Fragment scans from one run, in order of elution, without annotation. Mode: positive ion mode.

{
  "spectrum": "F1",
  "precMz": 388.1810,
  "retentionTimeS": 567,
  "mz": [165.056, 306.142, 277.113, 207.069, 245.081, 277.103, 278.119, 244.104, 274.115, 112.116, 278.107, 347.265, 125.062, 307.142, 258.044, 124.077, 246.088, 143.086, 250.121, 276.124, 274.101, 137.018],
  "abundance": [9999, 8251, 7904, 3610, 2705, 2705, 2239, 2069, 1548, 1505, 1354, 1306, 1215, 1125, 1052, 1032, 990, 907, 889, 889, 864, 853]
}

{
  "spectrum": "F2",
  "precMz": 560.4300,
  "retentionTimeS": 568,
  "mz": [196.068, 422.714, 479.161, 437.221, 472.278, 291.190, 363.225, 529.792, 147.127, 515.335, 517.178, 205.127, 399.210, 103.012, 419.691, 262.112, 191.139, 391.232, 189.074, 251.141, 391.213, 543.384],
  "abundance": [9999, 9999, 9137, 8624, 7071, 6897, 6727, 6379, 6035, 6035, 6035, 5691, 5691, 5517, 5517, 5174, 4830, 4830, 4656, 4656, 4656, 4656]
}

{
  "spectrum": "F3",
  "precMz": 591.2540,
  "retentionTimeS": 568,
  "mz": [265.105, 192.145, 207.062, 362.145, 367.201, 393.189, 303.204, 428.527, 265.122, 356.207, 133.091, 493.138, 501.824, 265.095, 177.089, 539.214, 97.066, 182.106, 331.213, 357.151, 509.223, 218.135],
  "abundance": [9999, 7198, 6152, 6152, 4973, 4581, 4450, 4319, 4058, 3927, 3797, 3797, 3797, 3655, 3533, 3533, 3403, 3403, 3403, 3403, 3403, 3272]
}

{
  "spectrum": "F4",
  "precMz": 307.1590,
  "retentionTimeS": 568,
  "mz": [291.119, 290.114, 225.056, 136.121, 191.111, 261.076, 277.115, 119.084, 81.068, 115.066, 195.046, 238.163, 107.089, 155.090, 163.022, 175.111, 175.154, 105.073, 145.094, 257.237, 145.106, 135.114],
  "abundance": [9999, 7577, 5654, 4848, 4545, 4243, 4243, 3838, 3635, 3332, 2827, 2727, 2524, 2524, 2524, 2524, 2524, 2424, 2424, 2424, 2323, 2221]
}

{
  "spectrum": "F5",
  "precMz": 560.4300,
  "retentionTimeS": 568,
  "mz": [301.143, 391.188, 543.196, 542.428, 363.229, 515.254, 507.289, 543.328, 429.018, 358.160, 271.984, 434.327, 520.057, 521.009, 461.258, 393.214, 155.107, 277.100, 277.133, 399.206, 440.284, 478.125],
  "abundance": [9999, 9842, 9842, 8306, 7382, 7230, 6922, 5689, 5538, 5229, 5075, 5075, 5075, 5075, 4461, 4307, 4153, 4153, 4153, 4153, 3999, 3999]
}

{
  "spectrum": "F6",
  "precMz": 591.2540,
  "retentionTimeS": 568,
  "mz": [545.257, 265.113, 265.102, 367.283, 155.116, 270.154, 139.074, 313.280, 537.745, 547.249, 278.161, 282.288, 550.241, 574.399, 532.339, 298.173, 503.337, 565.982, 340.140, 433.111, 452.146, 573.326],
  "abundance": [9999, 5000, 4607, 4602, 4452, 4217, 4138, 3827, 3827, 3279, 2969, 2969, 2811, 2811, 2655, 2421, 2186, 2186, 2109, 2109, 2031, 2031]
}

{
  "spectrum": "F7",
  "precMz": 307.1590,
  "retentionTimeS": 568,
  "mz": [290.106, 261.072, 290.123, 143.070, 171.087, 276.091, 275.088, 109.099, 98.985, 123.117, 131.088, 278.197, 184.996, 291.119, 292.124, 92.064, 135.051, 135.117, 143.088, 166.156, 210.037, 221.105],
  "abundance": [9999, 5937, 4170, 3774, 3615, 3615, 3535, 3171, 3132, 3051, 2732, 2490, 2250, 2250, 2250, 2169, 2008, 2008, 2008, 2008, 2008, 2008]
}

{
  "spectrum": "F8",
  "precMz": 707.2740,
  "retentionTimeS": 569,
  "mz": [707.269, 373.123, 327.208, 534.129, 658.180, 666.393, 357.150, 414.074, 375.123, 529.266, 532.244, 133.103, 423.170, 526.259, 658.669, 377.149, 430.335, 578.050, 277.147, 328.155, 382.130, 402.202],
  "abundance": [9999, 8784, 2623, 2052, 1711, 1705, 1566, 1483, 1369, 1216, 1179, 1141, 989, 989, 989, 951, 951, 951, 912, 912, 912, 912]
}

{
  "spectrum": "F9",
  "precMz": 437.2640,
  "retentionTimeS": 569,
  "mz": [357.149, 357.161, 437.268, 131.115, 420.345, 159.122, 335.945, 277.147, 167.074, 178.090, 396.247, 377.238, 122.023, 295.108, 367.187, 168.073, 204.068, 357.198, 147.082, 283.019, 203.109, 289.171],
  "abundance": [9999, 3845, 2174, 1222, 793, 730, 666, 651, 524, 492, 492, 476, 460, 444, 444, 428, 428, 428, 413, 413, 381, 381]
}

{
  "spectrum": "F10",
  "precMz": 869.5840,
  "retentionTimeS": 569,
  "mz": [535.391, 715.043, 339.160, 325.138, 839.461, 845.262, 616.359, 691.018, 691.303, 830.240, 852.511, 676.958, 124.091, 707.334, 536.310, 807.296, 831.743, 503.267, 688.251, 824.189, 89.061, 697.379],
  "abundance": [9999, 6532, 6136, 5734, 4667, 4400, 3467, 3467, 3467, 3335, 3335, 3200, 3068, 3068, 2933, 2933, 2933, 2801, 2801, 2801, 2666, 2666]
}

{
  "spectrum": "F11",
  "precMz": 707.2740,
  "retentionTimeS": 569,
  "mz": [707.273, 373.127, 452.219, 374.128, 178.005, 689.386, 378.176, 305.096, 499.735, 564.339, 647.397, 153.125, 250.177, 556.720, 321.236, 650.247, 395.104, 647.288, 488.128, 482.963, 375.125, 439.256],
  "abundance": [9999, 4130, 1918, 1278, 1229, 1229, 1033, 983, 959, 885, 811, 762, 762, 737, 688, 688, 663, 663, 639, 615, 590, 590]
}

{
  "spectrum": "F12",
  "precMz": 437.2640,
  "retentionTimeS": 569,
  "mz": [357.155, 357.139, 334.258, 355.192, 244.151, 396.211, 285.100, 321.254, 147.086, 175.115, 368.141, 319.177, 303.239, 356.292, 227.120, 163.153, 212.167, 232.205, 336.218, 337.192, 378.243, 138.139],
  "abundance": [9999, 5468, 704, 632, 595, 595, 577, 577, 541, 541, 541, 523, 505, 475, 469, 433, 433, 433, 433, 433, 433, 397]
}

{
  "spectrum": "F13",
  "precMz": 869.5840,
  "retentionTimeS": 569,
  "mz": [869.591, 583.546, 773.429, 848.472, 790.803, 562.241, 854.679, 449.328, 695.456, 498.230, 719.425, 564.774, 828.342, 284.113, 523.343, 537.256, 711.722, 746.936, 753.789, 829.200, 348.156, 470.182],
  "abundance": [9999, 1654, 1059, 1059, 669, 632, 632, 613, 576, 558, 539, 520, 520, 465, 465, 465, 465, 465, 465, 465, 446, 446]
}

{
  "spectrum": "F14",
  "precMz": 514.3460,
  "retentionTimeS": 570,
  "mz": [351.131, 392.154, 369.144, 171.110, 352.148, 433.138, 387.106],
  "abundance": [9999, 621, 413, 315, 308, 245, 205]
}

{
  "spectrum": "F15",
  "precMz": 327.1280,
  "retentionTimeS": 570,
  "mz": [152.118, 209.129, 89.060, 152.065, 107.092, 181.873, 119.088, 233.041, 217.892, 159.079, 286.215, 112.072, 193.113, 310.357, 179.146, 210.103, 286.204, 67.054, 133.037, 159.049, 97.061, 149.132],
  "abundance": [9999, 7906, 7614, 7314, 7014, 6864, 6417, 5521, 5224, 5074, 4478, 4328, 4178, 4028, 3882, 3882, 3882, 3732, 3732, 3732, 3582, 3582]
}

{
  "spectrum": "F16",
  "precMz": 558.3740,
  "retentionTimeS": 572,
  "mz": [549.850, 408.151, 164.139, 541.249, 372.434, 135.083, 477.087, 326.171, 164.125, 377.316, 163.114, 388.365, 519.279, 302.104, 211.074, 275.163, 429.332, 453.154, 460.050, 537.996, 101.067, 163.074],
  "abundance": [9999, 6386, 5303, 5182, 5062, 4339, 4096, 3976, 3856, 3735, 3374, 3374, 3374, 3253, 3133, 3133, 3013, 3013, 3013, 3013, 2892, 2892]
}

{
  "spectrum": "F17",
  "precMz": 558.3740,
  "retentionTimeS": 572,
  "mz": [283.154, 541.276, 518.239, 206.056, 249.133, 517.322, 500.311, 421.309, 517.140, 392.226, 429.787, 254.099, 258.152, 277.216, 403.098, 541.362, 133.064, 439.246, 517.627, 542.043, 553.307, 203.063],
  "abundance": [9999, 9780, 7999, 7335, 7335, 7112, 6890, 6667, 6667, 6445, 6222, 5999, 5999, 5999, 5777, 5558, 5335, 5335, 5335, 5335, 5335, 5113]
}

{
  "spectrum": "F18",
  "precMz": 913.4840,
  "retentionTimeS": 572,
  "mz": [913.479, 769.393, 868.169, 874.176, 835.292, 772.099, 767.412, 569.287, 852.342, 437.721, 183.099, 115.959, 696.271, 767.067, 320.187, 414.230, 609.324, 659.705, 869.210, 733.328, 783.493, 811.554],
  "abundance": [9999, 1196, 747, 720, 666, 598, 503, 489, 462, 448, 394, 326, 326, 312, 299, 299, 299, 299, 299, 285, 285, 285]
}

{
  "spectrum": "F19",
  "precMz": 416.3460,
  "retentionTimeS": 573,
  "mz": [311.295, 132.099, 132.106, 381.193, 132.112, 114.092, 327.145, 334.845, 312.295, 312.311, 183.066, 88.077, 133.109, 313.235, 133.104, 157.015, 335.254, 361.104],
  "abundance": [9999, 5917, 3672, 2385, 1330, 1063, 811, 704, 636, 489, 371, 344, 268, 247, 243, 242, 236, 209]
}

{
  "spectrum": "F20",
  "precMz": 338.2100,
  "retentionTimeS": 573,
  "mz": [166.093, 206.098, 108.052, 136.048, 141.092, 172.086, 98.109, 207.060, 210.056, 140.929, 320.222, 120.055, 177.125, 192.104, 209.057, 237.199, 256.254, 108.043, 172.125, 215.110, 156.132, 172.136],
  "abundance": [9999, 6838, 6665, 6491, 5439, 5439, 4734, 4734, 4560, 4384, 4384, 4210, 4210, 4210, 4210, 4210, 4210, 4034, 4034, 4034, 3858, 3858]
}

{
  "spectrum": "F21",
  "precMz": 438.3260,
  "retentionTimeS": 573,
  "mz": [357.155, 357.140, 132.102, 245.155, 438.326, 231.788, 337.190, 262.052, 170.124, 182.920, 358.142, 357.712, 206.085, 247.823, 125.103, 340.294, 152.814, 351.131, 403.204, 211.131, 214.156, 264.082],
  "abundance": [9999, 8222, 2810, 1515, 1424, 950, 882, 837, 814, 792, 769, 746, 633, 633, 611, 588, 565, 565, 565, 543, 543, 543]
}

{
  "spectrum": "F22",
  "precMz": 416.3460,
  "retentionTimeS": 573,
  "mz": [311.295, 132.103, 381.193, 132.110, 312.300, 334.855, 133.107, 114.091, 381.211, 399.235, 167.110, 327.140, 114.098, 84.083, 271.077, 376.289, 382.186, 277.318, 345.165, 183.066, 317.248, 372.135],
  "abundance": [9999, 8388, 4699, 2849, 2406, 1208, 1074, 991, 715, 683, 673, 643, 601, 594, 594, 564, 564, 515, 505, 446, 436, 436]
}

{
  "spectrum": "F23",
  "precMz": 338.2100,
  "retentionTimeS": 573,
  "mz": [244.257, 147.119, 298.214, 136.125, 205.163, 256.167, 141.119, 255.133, 165.091, 194.094, 105.071, 135.043, 145.099, 220.137, 91.057, 264.159, 306.151, 307.117, 320.160, 107.071, 156.893, 199.106],
  "abundance": [9999, 9802, 9413, 6865, 6668, 6471, 6076, 5687, 4901, 4901, 4706, 4706, 4706, 4706, 4509, 4315, 4315, 4315, 4315, 4117, 4117, 4117]
}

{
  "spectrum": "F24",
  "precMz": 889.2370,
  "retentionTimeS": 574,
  "mz": [889.231, 453.291, 812.507, 140.076, 714.978, 501.217, 808.302, 673.186, 853.466, 811.024, 361.286, 155.071, 782.380, 773.393, 821.427, 602.910, 847.917, 849.185, 279.095, 408.221, 483.115, 489.279],
  "abundance": [9999, 1605, 833, 793, 752, 732, 671, 630, 610, 589, 569, 549, 488, 467, 467, 427, 427, 427, 406, 406, 406, 406]
}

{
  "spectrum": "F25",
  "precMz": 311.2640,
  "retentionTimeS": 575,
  "mz": [95.088, 141.079, 311.262, 71.085, 85.101, 69.071, 97.064, 151.147, 195.112, 93.069, 110.106, 100.047, 197.044, 80.062, 106.078, 159.087, 223.118, 212.235, 225.045, 91.057, 133.066, 55.054],
  "abundance": [9999, 5978, 4195, 3787, 3609, 2958, 2958, 2841, 2841, 2308, 2249, 2012, 1835, 1775, 1775, 1717, 1717, 1657, 1657, 1630, 1597, 1539]
}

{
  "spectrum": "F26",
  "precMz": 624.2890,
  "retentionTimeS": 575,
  "mz": [210.084, 100.121, 608.293, 519.439, 294.162, 70.069, 184.071, 427.212, 451.298, 275.184, 534.297, 342.207, 490.388, 395.677, 161.067, 299.258, 122.040, 214.100, 280.929, 422.119, 529.340, 565.374],
  "abundance": [9999, 8176, 7141, 6620, 5322, 5195, 5195, 4934, 4674, 4283, 3896, 3766, 3766, 3636, 3506, 3375, 3245, 3245, 3245, 3245, 3245, 3245]
}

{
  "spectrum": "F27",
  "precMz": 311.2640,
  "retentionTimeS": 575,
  "mz": [85.104, 311.262, 97.105, 109.103, 71.083, 71.088, 95.086, 91.061, 154.090, 265.119, 97.111, 252.189, 178.847, 97.064, 123.117, 93.075, 260.157, 100.080, 306.358, 250.090, 271.200, 283.197],
  "abundance": [9999, 8930, 8549, 8222, 5946, 5786, 4891, 4040, 3900, 3829, 3461, 3403, 2622, 2553, 2340, 2197, 2127, 2056, 1984, 1914, 1914, 1914]
}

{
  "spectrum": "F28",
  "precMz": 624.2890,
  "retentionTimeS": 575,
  "mz": [483.770, 184.081, 210.085, 341.215, 338.148, 603.343, 565.211, 416.241, 386.315, 110.038, 229.144, 415.217, 347.225, 380.099, 259.170, 349.193, 474.381, 333.166, 588.189, 179.067, 278.115, 607.409],
  "abundance": [9999, 6352, 6147, 4792, 4480, 4480, 4270, 4167, 3645, 3437, 3437, 3125, 3020, 3020, 2707, 2707, 2707, 2605, 2605, 2500, 2500, 2500]
}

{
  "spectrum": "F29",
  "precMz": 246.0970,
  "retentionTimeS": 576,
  "mz": [231.103, 124.089, 230.098, 203.080, 217.097, 232.121, 77.042, 160.989, 115.056, 206.118, 109.075, 107.083, 160.082, 227.777, 147.120, 121.021, 162.932, 209.015, 217.272, 118.919, 219.135, 244.101],
  "abundance": [9999, 4953, 2004, 1934, 1670, 1655, 1055, 967, 820, 820, 733, 703, 703, 703, 645, 616, 616, 616, 616, 586, 586, 586]
}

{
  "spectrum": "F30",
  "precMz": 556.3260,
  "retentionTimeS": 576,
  "mz": [498.342, 480.271, 196.064, 376.230, 545.315, 331.186, 225.138, 450.702, 540.254, 431.256, 144.069, 319.231, 375.379, 515.302, 89.066, 235.098, 397.328, 427.205, 534.258, 282.185, 395.196, 521.310],
  "abundance": [9999, 9587, 9383, 9180, 8569, 8366, 7343, 6325, 6325, 6122, 5918, 5918, 5714, 5714, 5511, 5511, 5511, 5101, 5101, 4898, 4898, 4898]
}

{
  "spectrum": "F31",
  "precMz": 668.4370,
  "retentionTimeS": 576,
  "mz": [625.454, 480.262, 633.380, 551.150, 575.214, 627.602, 588.858, 562.312, 580.251, 585.882, 332.094, 447.182, 575.307, 194.999, 581.276, 485.108, 559.311, 627.402, 233.121, 363.129, 377.665, 601.636],
  "abundance": [9999, 7331, 6999, 6833, 6331, 6331, 6165, 5834, 5668, 5668, 5497, 5497, 5000, 4500, 4500, 4334, 4334, 4334, 4165, 4000, 4000, 4000]
}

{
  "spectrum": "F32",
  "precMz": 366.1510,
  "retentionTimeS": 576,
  "mz": [112.112, 198.042, 265.068, 159.084, 133.104, 326.229, 285.098, 179.110, 98.988, 325.209, 184.083, 350.282, 268.157, 265.075, 321.143, 134.014, 173.094, 83.051, 349.294, 285.109, 261.155, 267.032],
  "abundance": [9999, 8290, 6161, 5468, 4443, 4272, 3674, 3503, 3418, 3418, 3332, 3332, 3247, 3056, 2905, 2820, 2820, 2563, 2563, 2478, 2307, 2307]
}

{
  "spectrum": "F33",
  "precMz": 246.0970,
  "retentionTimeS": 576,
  "mz": [124.089, 231.102, 203.087, 187.111, 131.090, 124.097, 231.110, 230.095, 204.095, 107.059, 231.090, 144.099, 165.015, 173.135, 126.042, 216.078, 232.134, 83.068, 185.096, 93.074, 193.082, 219.117],
  "abundance": [9999, 6708, 3890, 3563, 3250, 3101, 2406, 2359, 2097, 2043, 1848, 1572, 1572, 1572, 1468, 1468, 1415, 1362, 1258, 1153, 1153, 1153]
}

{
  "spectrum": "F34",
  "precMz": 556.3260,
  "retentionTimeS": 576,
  "mz": [556.328, 480.812, 164.163, 333.212, 272.092, 475.761, 173.136, 483.278, 423.218, 409.272, 380.237, 382.324, 454.287, 389.102, 403.661, 423.329, 441.325, 353.276, 133.085, 212.104, 292.109, 382.160],
  "abundance": [9999, 8651, 2859, 2715, 2573, 2501, 2216, 2072, 2002, 1858, 1786, 1786, 1786, 1715, 1715, 1715, 1715, 1572, 1501, 1501, 1501, 1501]
}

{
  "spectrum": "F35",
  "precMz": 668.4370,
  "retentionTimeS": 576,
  "mz": [581.139, 419.142, 273.091, 269.181, 610.233, 133.088, 193.090, 382.216, 656.731, 625.314, 627.192, 449.345, 498.807, 558.219, 422.246, 209.114, 446.256, 652.245, 576.787, 633.462, 273.058, 552.214],
  "abundance": [9999, 7997, 5124, 5000, 3499, 3374, 3250, 3250, 3250, 3124, 3124, 2999, 2999, 2999, 2875, 2751, 2751, 2751, 2624, 2500, 2375, 2375]
}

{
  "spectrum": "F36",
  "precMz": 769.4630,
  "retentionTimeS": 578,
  "mz": [769.470, 421.238, 400.217, 340.293, 487.091, 422.238, 309.174, 529.208, 709.306, 439.109, 534.272, 545.269, 289.044, 621.287, 686.387, 736.279, 588.828, 666.288, 720.422, 723.750, 593.901, 611.184],
  "abundance": [9999, 396, 181, 169, 145, 133, 129, 125, 125, 121, 117, 113, 109, 109, 109, 109, 105, 100, 100, 97, 92, 92]
}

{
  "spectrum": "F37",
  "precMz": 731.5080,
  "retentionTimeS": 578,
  "mz": [133.085, 89.062, 175.140, 117.088, 141.165, 117.097, 714.480, 85.100, 328.827, 177.107, 687.306, 591.355, 589.536, 175.098, 682.805, 690.991, 613.797, 660.580, 499.328, 87.047, 527.756, 550.913],
  "abundance": [9999, 3364, 2529, 1717, 1550, 1241, 1121, 1097, 1050, 1002, 1002, 954, 930, 859, 859, 835, 787, 787, 692, 668, 668, 668]
}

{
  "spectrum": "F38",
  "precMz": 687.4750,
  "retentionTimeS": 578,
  "mz": [177.114, 133.087, 466.219, 605.348, 150.029, 629.368, 371.168, 221.140, 90.070, 187.154, 670.220, 687.475, 372.177, 139.043, 217.145, 408.181, 344.123, 357.155, 647.323, 273.082, 366.979, 440.759],
  "abundance": [9999, 6298, 5151, 4848, 4470, 3940, 3559, 3332, 3029, 2878, 2878, 2575, 2348, 2197, 2197, 2197, 2121, 2121, 2121, 1970, 1970, 1970]
}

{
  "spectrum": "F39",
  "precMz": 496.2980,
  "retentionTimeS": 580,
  "mz": [376.726, 149.030, 247.076, 433.221, 380.194, 223.065, 327.211, 215.899, 381.184, 437.174, 349.114, 376.237, 381.210, 432.254, 450.226, 142.053, 296.172, 336.132, 393.010, 196.882, 407.683, 342.217],
  "abundance": [9999, 7867, 6289, 6289, 5394, 5282, 5055, 4720, 4381, 4269, 4045, 4045, 3933, 3933, 3933, 3483, 3483, 3371, 3259, 3145, 3033, 2921]
}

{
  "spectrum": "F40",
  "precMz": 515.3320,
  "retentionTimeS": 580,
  "mz": [277.218, 133.087, 165.093, 121.065, 89.061, 233.192, 147.082, 177.111, 177.121, 278.229, 209.117, 77.044, 166.093, 234.208, 178.132, 57.074, 278.216, 163.115, 315.181],
  "abundance": [9999, 7573, 6282, 5307, 4598, 4531, 2319, 2085, 1334, 816, 762, 690, 598, 513, 506, 502, 491, 460, 460]
}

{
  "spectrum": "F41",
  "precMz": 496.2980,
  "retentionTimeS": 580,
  "mz": [133.085, 334.855, 478.439, 121.106, 371.164, 466.749, 134.095, 396.181, 419.250, 139.075, 222.137, 117.089, 126.088, 427.193, 253.168, 355.201, 413.189, 125.095, 181.052, 281.106, 416.207, 480.965],
  "abundance": [9999, 9852, 8855, 6568, 6143, 6143, 4855, 4714, 4714, 4283, 4283, 4142, 4142, 3997, 3856, 3856, 3856, 3714, 3570, 3570, 3570, 3570]
}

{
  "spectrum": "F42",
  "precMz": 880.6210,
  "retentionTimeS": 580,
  "mz": [880.624, 133.087, 863.589, 864.598, 863.612, 221.148, 177.113, 133.097, 309.191, 89.056, 273.247, 274.255, 565.936, 85.106, 511.384, 175.101, 142.171, 230.221, 274.243, 346.098, 705.405, 724.453],
  "abundance": [9999, 1250, 856, 809, 665, 629, 623, 607, 562, 511, 438, 322, 320, 315, 303, 281, 270, 242, 225, 225, 213, 213]
}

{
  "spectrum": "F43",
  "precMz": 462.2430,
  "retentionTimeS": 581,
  "mz": [320.191, 133.091, 148.085, 177.113, 402.310, 404.186, 422.321, 123.118, 291.216, 346.314, 212.094, 346.281, 216.079, 233.074, 310.184, 324.050, 352.220, 369.211, 402.169, 210.109, 277.078, 356.656],
  "abundance": [9999, 5324, 4935, 4675, 4545, 4415, 4026, 3896, 3766, 3506, 3376, 3376, 3246, 3246, 3246, 3246, 3246, 3246, 3246, 2987, 2987, 2987]
}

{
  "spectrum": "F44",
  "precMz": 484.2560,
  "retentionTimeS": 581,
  "mz": [439.155, 149.096, 208.182, 462.269, 359.161, 419.129, 352.718, 418.224, 446.151, 220.068, 207.170, 356.188, 440.255, 229.092, 427.207, 80.052, 97.099, 145.046, 203.062, 255.141, 418.738, 323.153],
  "abundance": [9999, 9129, 9129, 8984, 7973, 6523, 5942, 5652, 5507, 5217, 4782, 4347, 4347, 4202, 4202, 4059, 3914, 3624, 3624, 3624, 3624, 3479]
}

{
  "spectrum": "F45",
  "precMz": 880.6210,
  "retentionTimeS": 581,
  "mz": [880.619, 863.585, 133.089, 265.166, 309.203, 863.611, 89.062, 864.600, 133.082, 171.112, 141.172, 273.253, 864.639, 221.127, 485.287, 520.321, 723.450, 221.139, 485.323, 655.737, 322.193, 85.104],
  "abundance": [9999, 2593, 1209, 1019, 909, 872, 861, 805, 780, 681, 544, 509, 503, 457, 447, 420, 413, 392, 344, 344, 337, 317]
}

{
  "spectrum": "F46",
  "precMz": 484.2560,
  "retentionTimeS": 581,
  "mz": [462.261, 89.060, 365.254, 383.210, 277.156, 452.144, 410.711, 243.146, 384.262, 361.135, 233.067, 454.779, 291.195, 402.188, 388.184, 422.237, 438.237, 275.127, 175.035, 393.195, 316.224, 206.994],
  "abundance": [9999, 8175, 7097, 6668, 6022, 4623, 4516, 4087, 3980, 3870, 3655, 3655, 3548, 3334, 3225, 3225, 3225, 3118, 3011, 3011, 2904, 2795]
}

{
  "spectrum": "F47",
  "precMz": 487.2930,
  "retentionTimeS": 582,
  "mz": [365.151, 365.141, 487.294, 89.061, 441.189, 133.089, 133.083, 329.142, 415.268, 127.070, 177.110, 446.172, 107.088, 454.287, 128.089, 441.163, 383.153, 268.307, 117.090, 162.062, 443.271, 223.000],
  "abundance": [9999, 4628, 2846, 2492, 1260, 1130, 1113, 1108, 1064, 956, 956, 956, 890, 890, 869, 847, 804, 738, 716, 695, 695, 673]
}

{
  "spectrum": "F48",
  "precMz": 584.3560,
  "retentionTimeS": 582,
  "mz": [414.183, 304.197, 523.317, 272.205, 219.148, 367.147, 575.463],
  "abundance": [9999, 8869, 8683, 8491, 7926, 7361, 7361]
}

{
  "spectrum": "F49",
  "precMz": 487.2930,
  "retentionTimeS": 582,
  "mz": [365.144, 365.159, 487.299, 89.059, 246.172, 376.289, 427.270, 144.069, 150.100, 209.944, 292.195, 232.104, 255.079, 463.262, 175.141, 235.094, 446.983, 228.070, 347.096, 254.145, 278.924, 429.220],
  "abundance": [9999, 3059, 2198, 1520, 1262, 1262, 1218, 1099, 1099, 1052, 1052, 912, 865, 865, 842, 748, 725, 655, 631, 608, 608, 608]
}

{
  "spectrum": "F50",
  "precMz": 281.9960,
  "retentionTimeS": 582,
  "mz": [250.967, 266.999, 149.135, 195.126, 222.947, 93.076, 249.160, 93.065, 185.125, 133.099, 213.144, 172.060, 135.122, 107.081, 249.993, 106.070, 148.085, 172.094, 208.120, 149.159, 141.989, 200.140],
  "abundance": [9999, 9044, 3905, 3047, 2834, 2783, 2781, 2501, 2245, 1978, 1978, 1926, 1498, 1444, 1444, 1391, 1391, 1391, 1391, 1337, 1283, 1283]
}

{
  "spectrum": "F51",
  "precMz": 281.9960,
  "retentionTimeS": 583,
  "mz": [267.004, 250.967, 67.058, 266.991, 272.866, 250.977, 210.128, 198.133, 249.009, 107.095, 265.014, 196.113, 149.126, 265.034, 95.086, 252.953, 193.108, 266.174, 157.097, 226.160, 135.097, 81.067],
  "abundance": [9999, 7125, 3066, 2849, 2445, 2184, 2096, 2018, 1862, 1708, 1669, 1553, 1514, 1514, 1475, 1475, 1436, 1358, 1165, 1165, 1126, 1009]
}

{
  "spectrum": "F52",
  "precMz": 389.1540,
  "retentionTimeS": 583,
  "mz": [188.985, 220.992, 189.984, 156.980, 221.995, 275.083, 245.014, 190.983, 249.021, 132.982, 317.093, 188.958, 179.979, 261.021, 261.040, 170.978, 150.983, 217.035, 361.085, 275.251, 197.992, 201.008],
  "abundance": [9999, 7148, 6528, 5122, 3183, 3071, 2722, 2632, 2632, 2607, 2286, 2285, 2123, 2008, 1938, 1754, 1661, 1592, 1500, 1454, 1361, 1361]
}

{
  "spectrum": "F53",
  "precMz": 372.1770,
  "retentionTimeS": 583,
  "mz": [172.012, 253.163, 204.021, 195.051, 359.084, 288.132, 249.126, 321.075, 140.001, 253.065, 200.044, 281.120, 281.131, 367.156, 205.019, 249.175, 173.007, 150.011, 221.098, 207.117, 130.016, 353.003],
  "abundance": [9999, 2284, 1598, 1053, 848, 829, 811, 811, 801, 801, 792, 738, 659, 643, 615, 615, 601, 587, 531, 529, 513, 494]
}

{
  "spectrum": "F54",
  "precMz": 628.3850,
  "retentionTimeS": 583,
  "mz": [383.209, 506.803, 564.880, 377.227, 451.014, 425.130, 446.327],
  "abundance": [9999, 8529, 8384, 6619, 6469, 6324, 6175]
}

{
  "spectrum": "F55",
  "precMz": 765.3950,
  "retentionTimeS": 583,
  "mz": [289.103, 405.186, 725.363, 331.113, 406.183, 406.204, 765.392, 290.108, 721.348, 406.215, 331.128, 691.329, 383.200, 303.120, 303.132, 304.132, 692.327, 332.114, 295.009, 119.047, 703.384, 236.196],
  "abundance": [9999, 8471, 2113, 1232, 1123, 700, 435, 425, 387, 355, 335, 328, 302, 286, 280, 260, 254, 253, 228, 226, 222, 217]
}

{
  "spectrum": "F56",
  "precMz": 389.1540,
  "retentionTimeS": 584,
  "mz": [188.987, 317.091, 220.995, 156.978, 189.989, 215.025, 261.027, 305.028, 217.041, 259.011, 167.995, 216.050, 319.068, 173.011, 363.092, 217.020, 360.978, 275.075, 186.961, 179.977, 332.974, 334.991],
  "abundance": [9999, 3506, 2842, 2680, 2551, 2062, 1930, 1715, 1472, 1413, 1369, 1355, 1311, 1282, 1049, 1031, 1015, 987, 957, 928, 913, 898]
}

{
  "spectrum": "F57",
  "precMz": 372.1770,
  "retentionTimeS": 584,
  "mz": [172.011, 172.021, 204.026, 204.017, 232.057, 200.041, 140.000, 186.014, 181.014, 265.093, 249.128, 200.049, 325.154, 263.010, 154.002, 248.987, 221.031, 141.007, 128.015, 327.124, 292.990, 174.014],
  "abundance": [9999, 3891, 2502, 1562, 1418, 1389, 1377, 1195, 1120, 1040, 1034, 937, 853, 843, 832, 821, 789, 757, 726, 690, 683, 674]
}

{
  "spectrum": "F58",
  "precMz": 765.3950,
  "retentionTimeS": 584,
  "mz": [405.187, 289.104, 725.364, 406.192, 331.109, 331.122, 303.117, 119.053, 691.338, 691.302, 649.316, 729.435, 303.135, 567.360, 617.242, 650.318, 364.168, 383.201, 466.307, 292.125, 480.159, 726.367],
  "abundance": [9999, 8964, 3618, 2551, 1262, 851, 834, 622, 583, 550, 523, 517, 443, 371, 358, 331, 318, 305, 305, 285, 265, 265]
}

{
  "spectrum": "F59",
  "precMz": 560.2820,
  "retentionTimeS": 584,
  "mz": [324.132, 296.101, 352.165, 268.070, 380.194, 352.665, 240.038, 264.091, 380.698, 212.008, 292.126, 273.096, 245.070, 301.128, 133.089, 381.194, 381.209, 325.133, 297.101, 269.082, 208.029, 353.161],
  "abundance": [9999, 8730, 8178, 7035, 4548, 3288, 2434, 2389, 1893, 1413, 1278, 1123, 1048, 871, 827, 718, 673, 664, 652, 638, 586, 585]
}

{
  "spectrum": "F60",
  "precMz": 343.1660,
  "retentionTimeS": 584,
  "mz": [233.070, 189.042, 152.058, 277.098, 205.083, 218.097, 183.075, 196.088, 174.073, 145.019, 277.085, 321.203, 145.050, 137.051, 227.101, 205.097, 196.078, 161.074, 328.234, 240.117, 190.045, 303.112],
  "abundance": [9999, 7348, 4940, 3851, 3594, 2876, 2689, 2681, 2370, 2354, 2309, 2078, 1784, 1731, 1731, 1624, 1617, 1544, 1544, 1481, 1465, 1465]
}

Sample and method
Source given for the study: cover crops
Preparation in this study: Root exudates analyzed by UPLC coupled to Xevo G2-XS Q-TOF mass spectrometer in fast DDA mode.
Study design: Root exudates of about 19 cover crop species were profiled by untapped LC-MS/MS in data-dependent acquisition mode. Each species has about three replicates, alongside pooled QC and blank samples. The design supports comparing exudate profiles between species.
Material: root exudate
Project: CoverCrop RootExudates LCMS/MS DDA
Accession: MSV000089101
